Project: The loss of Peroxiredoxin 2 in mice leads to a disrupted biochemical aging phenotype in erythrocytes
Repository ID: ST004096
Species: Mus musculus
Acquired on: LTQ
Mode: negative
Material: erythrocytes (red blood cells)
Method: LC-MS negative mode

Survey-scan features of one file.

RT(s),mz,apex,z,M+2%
364,173.1,6.9e4,-,-
364,278.2,3.2e4,-,-
364,879.7,1.7e4,1,-
364,328.4,1.8e4,-,-
365,880.0,2.0e4,1,29
365,406.5,2.1e4,-,-
366,596.0,1.1e5,1,8
366,582.1,5.2e4,1,-
366,762.6,2.0e4,-,-
366,398.8,1.7e4,-,-
366,164.1,4.6e4,-,-
366,162.1,1.8e4,-,-
367,846.3,2.1e4,-,-
368,648.7,4.3e4,-,-
368,106.2,2.8e4,-,-
368,327.2,1.8e4,-,-
368,790.6,2.5e4,-,-
368,859.2,2.3e4,-,-
369,161.1,6.4e4,-,-
369,834.5,4.1e4,-,-
369,858.1,2.4e4,-,-
369,163.2,5.0e4,-,-
369,298.4,2.1e4,-,-
370,526.8,2.3e4,1,-
370,329.2,1.9e4,-,-
370,831.0,1.7e4,-,-
370,465.4,1.8e5,1,9
370,873.6,7.3e4,1,-
370,106.3,3.8e4,-,-
371,372.8,3.0e4,-,-
371,165.1,1.1e5,-,-
371,835.4,2.0e4,-,-
373,832.6,1.0e5,-,-
374,833.7,5.6e4,-,-
374,464.4,1.9e4,-,-
374,167.2,1.8e4,-,-
374,844.2,1.8e4,-,-
374,831.9,1.5e5,-,-
374,166.1,5.1e4,-,-
374,857.8,2.3e4,-,-
375,818.1,9.7e4,1,-
375,859.6,1.7e4,-,-
375,870.2,1.7e4,-,-
376,409.4,7.8e4,1,11
376,832.8,7.6e4,-,-
376,339.4,1.8e4,-,-
377,820.2,2.9e4,1,23
378,159.1,4.0e4,-,-
378,145.1,1.4e5,-,-
381,254.5,2.4e5,-,-
381,179.1,3.2e4,-,-
381,229.0,2.1e4,-,-
383,227.2,4.1e4,-,-
383,190.3,2.8e4,-,-
383,252.5,2.3e4,-,-
383,243.1,2.0e4,-,-
392,101.2,4.0e4,-,-
401,103.2,5.4e4,-,-
401,151.0,4.7e4,-,-
404,121.1,6.8e4,-,-
